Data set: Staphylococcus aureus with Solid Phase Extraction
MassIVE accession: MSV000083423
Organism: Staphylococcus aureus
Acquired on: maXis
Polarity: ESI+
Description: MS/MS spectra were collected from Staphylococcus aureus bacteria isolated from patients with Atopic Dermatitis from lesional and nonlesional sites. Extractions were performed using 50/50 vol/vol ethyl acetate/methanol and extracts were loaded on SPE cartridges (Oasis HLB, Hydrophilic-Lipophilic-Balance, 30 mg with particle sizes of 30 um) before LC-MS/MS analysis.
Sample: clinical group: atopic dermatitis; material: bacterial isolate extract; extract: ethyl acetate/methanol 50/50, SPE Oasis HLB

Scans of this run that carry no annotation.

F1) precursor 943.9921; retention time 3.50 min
288.018	7
342.921	8
361.950	9
506.081	5
554.079	2
561.151	8
789.989	5
866.938	4
902.004	7
942.338	3
943.999	100

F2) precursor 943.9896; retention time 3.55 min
137.071	3
170.977	5
221.905	6
285.160	3
308.920	5
379.035	5
460.227	3
497.117	3
525.911	3
530.990	4
692.949	4
733.019	4
767.299	4
789.988	3
879.226	3
888.544	7
902.013	4
943.989	100

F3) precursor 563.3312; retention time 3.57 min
118.080	27
167.114	25
171.151	49
180.111	23
199.108	22
199.144	27
229.115	23
244.119	19
245.130	29
250.837	19
344.179	100
345.187	18
346.190	25
358.208	27
442.814	20
472.222	29
529.334	19
543.994	27

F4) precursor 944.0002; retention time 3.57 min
289.165	13
318.902	8
328.958	11
331.193	6
538.748	8
566.959	7
604.903	7
622.714	3
639.352	4
655.952	8
657.919	4
692.846	5
703.032	8
841.040	9
873.793	6
943.997	100

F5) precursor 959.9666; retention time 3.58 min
189.000	46
200.107	44
229.932	42
377.831	40
474.946	100
490.759	31
509.928	31
523.693	33
543.949	40
545.962	31
674.134	47
677.981	48
789.884	33
843.996	44
902.022	64
919.393	39
941.495	78
957.998	50

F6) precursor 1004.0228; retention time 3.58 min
426.743	8
432.164	9
433.766	14
532.935	10
549.695	4
637.960	5
639.255	4
657.927	5
658.882	5
663.123	5
752.345	6
769.982	6
847.938	11
863.900	6
943.686	4
943.877	7
943.992	100
945.000	31

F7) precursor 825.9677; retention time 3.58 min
245.895	31
299.904	10
309.909	11
335.906	8
360.886	7
378.916	10
469.909	11
531.105	10
569.817	8
579.934	8
581.932	10
602.924	7
649.176	13
693.948	30
711.961	11
730.884	9
822.938	8
825.972	100

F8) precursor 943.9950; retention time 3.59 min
221.120	4
229.924	7
411.017	4
566.969	3
639.625	5
662.906	3
688.792	4
724.922	3
729.837	3
732.266	4
733.281	3
790.017	3
791.008	3
868.733	3
869.959	3
899.108	5
922.008	4
943.996	100

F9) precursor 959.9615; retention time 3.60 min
229.920	6
252.944	7
321.925	8
334.954	7
447.141	10
482.493	10
502.771	7
525.927	7
563.975	6
566.960	11
677.953	7
750.285	7
789.988	7
940.992	8
949.967	10
957.986	23
958.024	18
959.964	100

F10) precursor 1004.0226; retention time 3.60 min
224.086	11
342.088	14
502.683	4
519.827	4
565.592	5
704.478	5
892.827	9
898.683	6
903.016	5
921.998	6
943.789	8
943.888	7
944.003	100
944.913	4
944.965	18
945.009	24
945.904	6
945.979	5

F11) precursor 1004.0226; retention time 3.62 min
271.066	10
393.053	9
517.251	9
532.127	6
625.969	7
634.994	7
670.750	4
828.366	7
868.925	9
899.780	3
909.919	7
943.864	7
943.987	100
944.860	4
945.003	26
945.878	4
945.961	10
986.425	6

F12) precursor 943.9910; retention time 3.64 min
171.143	8
174.076	11
229.157	5
236.935	6
406.113	8
470.785	4
493.251	6
537.526	5
545.512	3
574.820	2
589.674	2
606.197	5
614.937	5
737.868	2
790.992	4
894.729	2
902.029	2
943.984	100

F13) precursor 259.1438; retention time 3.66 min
200.864	7
257.148	19
259.143	100

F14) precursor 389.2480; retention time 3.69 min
149.151	5
164.933	18
283.170	16
305.233	10
347.978	13
348.818	13
380.929	17
387.146	21
389.253	100

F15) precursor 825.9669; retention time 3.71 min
226.904	10
228.898	10
229.922	10
245.892	21
246.919	8
263.898	8
299.926	9
337.908	10
339.871	9
467.928	8
469.919	13
561.919	9
581.950	8
584.921	9
603.941	8
693.944	12
695.935	8
825.970	100

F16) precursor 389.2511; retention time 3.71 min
149.019	8
331.089	8
331.184	8
389.251	100

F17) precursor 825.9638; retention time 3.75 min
167.913	7
171.946	6
261.906	7
262.931	5
265.905	7
266.891	9
337.180	5
337.903	9
357.903	5
382.006	9
433.950	10
451.923	8
545.980	5
555.827	5
581.941	25
693.945	10
694.935	7
825.969	100

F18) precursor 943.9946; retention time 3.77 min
236.879	4
267.109	8
319.778	8
327.115	6
420.165	4
426.971	7
455.708	4
538.709	3
647.329	2
732.892	3
812.790	4
906.201	3
943.981	100

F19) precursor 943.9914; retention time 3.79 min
244.905	3
300.195	5
451.486	5
454.940	3
480.486	7
546.830	5
722.961	4
777.033	5
790.034	2
880.679	4
902.003	9
943.990	100

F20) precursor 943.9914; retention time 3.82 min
326.771	100
382.814	35
429.173	32
580.351	63
614.913	61
622.025	61
644.007	60
650.130	75
657.961	60
669.201	58
680.923	46
700.224	65
828.250	56
861.797	37
880.993	46
881.827	46
901.947	46
922.018	77

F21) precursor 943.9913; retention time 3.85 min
275.127	7
280.836	3
288.927	4
480.485	3
513.718	4
572.931	1
573.887	4
657.988	2
662.790	2
679.982	5
683.039	3
719.185	4
749.322	3
757.252	3
845.942	3
867.868	2
943.999	100

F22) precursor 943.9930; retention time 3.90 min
139.985	2
204.087	4
343.887	2
479.178	5
496.103	3
498.193	4
561.972	3
569.039	3
650.939	5
666.772	4
666.933	4
678.995	4
764.301	5
861.950	2
898.451	2
928.723	2
929.911	4
943.991	100

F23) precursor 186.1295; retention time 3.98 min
93.039	14
163.114	100
163.949	20
165.116	8
180.015	17
181.130	14

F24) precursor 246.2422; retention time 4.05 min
124.084	64
181.092	18
227.184	100
228.233	61

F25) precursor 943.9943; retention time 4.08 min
223.050	10
317.214	11
331.141	10
347.098	7
367.938	4
368.889	7
453.965	9
493.090	9
511.874	8
590.047	12
680.918	10
779.348	6
802.890	7
823.676	6
844.532	4
847.952	5
901.942	6
943.986	100

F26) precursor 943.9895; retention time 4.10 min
143.070	8
205.102	9
294.971	7
354.928	7
409.953	7
474.942	10
486.678	5
488.269	10
563.286	5
567.431	6
618.863	8
652.886	6
828.999	12
902.047	8
905.008	7
906.143	4
941.466	9
943.988	100

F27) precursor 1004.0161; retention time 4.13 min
321.855	4
380.934	5
447.164	3
545.011	4
565.928	4
581.039	3
645.316	5
695.743	4
702.046	5
704.946	4
732.075	3
898.562	4
922.058	7
933.642	3
943.990	100
944.994	15
945.039	15
946.003	5

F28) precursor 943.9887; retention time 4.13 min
311.954	7
340.152	6
403.940	6
455.056	2
464.936	5
471.235	8
512.299	5
585.380	7
746.394	6
777.002	8
802.018	3
902.000	10
918.891	5
943.990	100

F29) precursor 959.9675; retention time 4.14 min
153.026	11
173.082	8
345.949	10
407.046	10
424.470	8
432.922	11
442.484	17
491.829	10
710.120	9
713.958	9
723.211	15
789.922	12
825.974	13
866.848	9
881.898	10
922.038	8
957.973	32
959.958	100

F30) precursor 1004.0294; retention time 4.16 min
295.187	13
370.739	5
463.991	8
493.705	4
544.038	7
591.126	8
600.723	5
603.019	10
734.740	9
804.977	6
830.832	5
850.771	4
937.064	8
943.781	8
943.885	7
943.993	100
944.992	32
946.954	5

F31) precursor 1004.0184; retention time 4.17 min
183.095	15
342.931	12
348.809	6
565.965	9
572.678	6
602.981	9
645.391	7
646.970	11
778.085	10
846.947	12
938.798	6
943.987	100
944.915	19
945.010	16
945.170	6
945.211	9
945.988	9
988.669	8

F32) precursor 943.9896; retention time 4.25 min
412.782	7
450.698	2
535.014	9
539.241	4
545.969	9
886.946	6
902.023	5
903.004	5
903.111	3
907.028	5
943.991	100

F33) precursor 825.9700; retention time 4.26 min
139.883	11
227.924	8
230.885	9
245.885	8
263.890	8
376.897	10
427.916	9
447.949	10
467.927	10
469.928	9
528.996	10
563.964	10
572.888	9
678.968	9
693.954	11
701.882	10
824.337	9
825.971	100

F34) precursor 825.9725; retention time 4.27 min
225.936	8
228.889	8
245.878	10
245.898	10
247.895	9
252.932	7
256.967	8
273.931	8
355.919	8
357.904	7
361.987	8
429.905	10
579.942	12
581.943	12
676.970	8
693.938	22
701.081	8
825.968	100

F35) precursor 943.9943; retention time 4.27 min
197.127	39
207.133	63
281.018	96
303.362	25
323.219	73
332.992	100
451.941	22
503.041	92
605.881	53
609.260	74
759.713	67
783.302	29
849.362	78
914.901	57
921.994	80

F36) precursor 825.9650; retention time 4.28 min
232.917	9
245.891	13
247.927	8
250.916	9
263.907	9
266.895	10
282.976	9
358.889	9
367.155	10
419.892	11
559.933	9
563.968	8
582.933	8
670.029	8
695.025	9
723.102	9
782.148	9
825.975	100

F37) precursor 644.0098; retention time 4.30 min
132.885	5
240.162	17
281.117	21
293.112	19
351.962	22
360.840	21
423.010	15
448.044	14
511.270	10
581.860	14
597.987	7
598.898	10
600.013	18
644.013	100

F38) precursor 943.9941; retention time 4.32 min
83.024	12
155.067	11
191.067	15
423.460	12
552.909	10
560.800	12
563.952	12
594.807	8
643.976	6
677.979	7
790.005	4
809.360	9
822.357	5
841.803	5
885.173	9
941.000	13
941.203	3
943.993	100

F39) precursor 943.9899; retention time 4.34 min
168.073	16
355.140	7
406.997	16
583.709	7
591.252	9
597.263	4
622.045	5
622.672	10
683.483	11
695.725	6
701.046	7
840.161	10
866.600	5
888.375	7
943.991	100

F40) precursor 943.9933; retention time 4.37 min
97.030	7
166.082	6
205.108	5
355.155	7
393.160	6
428.850	3
441.240	4
584.735	4
674.091	6
922.034	4
943.985	100

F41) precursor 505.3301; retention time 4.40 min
249.105	7
321.210	12
322.219	7
329.878	6
500.702	4
505.332	100

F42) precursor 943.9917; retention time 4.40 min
198.087	9
335.163	5
389.847	7
404.968	8
455.000	13
473.913	5
483.998	8
526.218	6
543.229	3
642.669	4
676.383	7
790.002	9
822.009	3
862.655	4
902.021	8
908.024	3
943.988	100

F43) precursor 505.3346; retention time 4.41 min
206.977	10
215.120	14
292.956	13
321.115	7
443.027	8
502.364	7
505.331	100

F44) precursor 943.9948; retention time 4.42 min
260.901	10
344.031	9
413.945	9
495.316	15
623.276	6
627.867	3
632.644	15
651.052	5
657.918	6
696.829	7
761.780	10
782.612	6
797.396	9
849.954	4
882.995	10
940.671	7
941.441	7
943.990	100

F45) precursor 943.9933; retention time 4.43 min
161.037	8
215.115	7
218.874	6
297.295	6
454.960	7
474.156	8
509.898	7
567.312	7
902.029	2
928.886	4
940.167	2
944.002	100

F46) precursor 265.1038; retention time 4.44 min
155.034	7
164.983	19
177.163	13
263.228	14
265.102	100

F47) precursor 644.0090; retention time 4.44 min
267.934	47
283.180	65
348.924	100
385.793	74
458.930	76
517.247	48
605.016	63

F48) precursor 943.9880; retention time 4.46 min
251.141	8
325.298	2
478.730	4
497.017	5
519.158	4
527.025	5
602.026	3
673.219	5
762.434	4
791.000	4
837.060	3
849.904	4
854.114	6
883.888	6
895.799	7
915.382	2
938.897	4
943.985	100

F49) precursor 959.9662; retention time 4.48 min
282.853	9
292.917	16
321.917	14
335.914	11
366.735	17
479.249	16
622.942	19
713.937	9
792.995	13
835.979	9
899.056	20
903.001	10
939.888	30
940.980	19
955.677	10
957.904	13
957.991	11
959.964	100

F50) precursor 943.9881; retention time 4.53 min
213.107	7
246.997	4
252.166	7
257.082	6
280.019	13
392.330	8
398.901	8
418.364	3
418.775	6
481.487	7
532.006	10
708.633	4
748.883	3
804.754	2
804.876	5
898.931	5
903.194	5
943.998	100

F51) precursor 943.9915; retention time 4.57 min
163.096	9
199.045	5
306.112	11
338.854	5
534.722	5
639.175	6
669.292	7
770.966	6
790.001	7
824.037	9
883.406	4
883.926	4
886.086	5
944.001	100

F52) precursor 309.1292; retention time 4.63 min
134.965	21
190.086	18
268.981	23
279.157	19
293.155	22
304.918	20
307.143	9
309.130	100

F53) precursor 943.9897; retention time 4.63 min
316.887	8
332.115	7
340.938	9
440.755	4
538.014	11
544.724	5
580.978	4
589.068	5
600.781	7
627.991	6
887.292	3
921.200	2
921.993	4
944.003	100

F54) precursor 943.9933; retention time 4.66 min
173.083	9
274.937	8
296.947	9
358.838	7
423.374	6
442.000	5
454.961	12
512.802	5
574.878	6
607.266	6
610.989	6
651.244	5
734.266	8
821.952	6
849.563	8
853.971	6
899.081	5
943.997	100

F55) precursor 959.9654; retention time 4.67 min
99.041	15
305.166	13
330.163	5
375.181	15
406.910	13
463.820	5
657.995	11
677.940	16
697.838	4
712.961	7
826.017	5
940.975	12
957.787	10
957.986	31
959.970	100

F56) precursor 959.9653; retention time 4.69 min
397.879	9
420.914	13
453.937	9
477.278	11
480.962	9
514.883	8
574.302	9
592.985	11
622.286	10
657.966	8
743.271	14
792.076	12
902.164	9
957.091	10
957.501	17
957.980	24
958.037	12
959.955	100

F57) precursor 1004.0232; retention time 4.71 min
299.209	6
299.923	5
412.937	8
595.910	5
698.064	5
769.279	8
804.021	3
899.228	3
921.951	11
944.003	100
944.914	8
944.974	24
945.032	7

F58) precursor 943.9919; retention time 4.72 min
159.035	16
270.071	9
285.120	10
305.082	9
367.334	6
424.356	9
636.397	5
677.976	8
689.991	8
819.998	6
898.401	6
903.897	11
932.524	4
943.985	100

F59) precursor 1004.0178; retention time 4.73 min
165.078	4
484.292	23
503.128	10
614.906	5
682.931	5
915.870	10
927.201	6
943.848	10
943.912	5
943.981	100
944.987	24
946.010	23

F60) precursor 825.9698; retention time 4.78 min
245.899	8
249.889	7
262.899	8
263.909	10
266.886	7
332.157	6
335.914	7
356.148	8
414.873	6
469.933	6
487.177	8
568.353	7
670.681	6
675.936	6
678.954	6
693.955	7
695.962	7
825.966	100

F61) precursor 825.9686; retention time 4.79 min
224.103	9
227.924	10
232.946	11
243.890	11
245.898	11
288.811	10
308.971	10
321.091	13
337.904	13
342.923	21
373.912	11
449.905	11
467.934	14
527.961	11
531.936	10
581.941	13
693.946	15
825.977	100

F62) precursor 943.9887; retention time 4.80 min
250.123	13
250.909	11
271.111	3
279.102	9
294.878	9
329.176	13
434.879	11
476.755	14
522.027	5
547.053	8
668.179	13
695.849	14
703.051	11
842.153	10
901.955	4
943.988	100

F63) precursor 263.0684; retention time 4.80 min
260.880	4
263.068	100

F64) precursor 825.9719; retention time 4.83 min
245.885	9
247.894	13
249.931	10
254.896	11
260.948	9
263.907	10
265.918	16
266.898	9
337.904	9
357.913	11
373.158	11
375.222	9
465.924	10
469.918	28
561.929	11
581.936	16
611.030	12
825.964	100

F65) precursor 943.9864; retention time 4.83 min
225.008	3
253.049	6
321.070	8
400.115	2
564.932	6
565.952	3
673.064	5
673.256	5
765.859	3
943.994	100

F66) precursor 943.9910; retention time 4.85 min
365.195	61
433.964	51
457.925	68
485.079	100
555.165	61
587.134	35
650.536	67
654.003	38
664.546	52
664.779	32
694.876	61
882.027	28

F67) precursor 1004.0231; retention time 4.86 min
95.048	9
129.069	11
259.060	9
284.813	9
340.182	5
459.941	5
591.756	9
656.380	10
699.358	7
712.699	5
869.056	7
897.892	6
939.790	9
943.865	7
943.996	100
944.798	5
944.996	22
949.702	6

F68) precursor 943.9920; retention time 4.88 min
265.898	11
406.834	9
491.143	6
510.997	8
515.024	6
616.763	7
747.142	9
804.794	5
889.622	8
943.989	100

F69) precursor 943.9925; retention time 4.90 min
183.061	9
213.903	9
216.105	5
306.127	5
409.258	8
410.786	4
532.686	4
669.170	5
670.679	8
772.964	6
791.233	3
800.927	5
887.889	4
896.842	4
907.814	6
943.994	100

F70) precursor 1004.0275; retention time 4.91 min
155.067	10
243.126	11
294.010	7
299.922	8
310.936	3
324.797	14
466.230	9
472.183	6
917.048	9
943.917	6
943.987	100
944.989	18
945.046	12
945.993	7
985.034	7
985.531	9

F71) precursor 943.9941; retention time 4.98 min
112.053	12
205.114	17
416.906	8
454.122	12
457.126	17
490.913	7
567.971	12
590.019	8
670.107	5
677.955	7
704.181	4
763.989	11
801.052	7
820.097	7
894.936	7
898.905	7
908.950	7
943.989	100

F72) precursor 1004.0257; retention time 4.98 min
84.919	23
196.861	11
295.135	13
330.159	10
354.894	13
373.098	19
476.148	11
540.744	9
579.135	18
723.970	14
902.911	13
943.700	12
943.894	11
943.981	100
944.986	17
945.029	13
945.993	9
949.497	13

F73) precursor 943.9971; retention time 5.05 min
226.944	3
280.136	8
336.939	5
454.925	4
480.490	5
507.966	5
530.811	5
690.015	4
733.361	4
834.690	4
853.614	6
858.882	7
893.669	4
903.020	2
942.183	3
944.002	100

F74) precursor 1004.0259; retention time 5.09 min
84.910	7
202.903	10
276.995	11
354.841	8
418.965	9
457.098	9
475.164	7
540.038	7
598.733	6
639.673	7
658.687	7
699.803	11
835.945	9
903.006	8
943.873	9
944.000	100
944.983	44
946.036	8
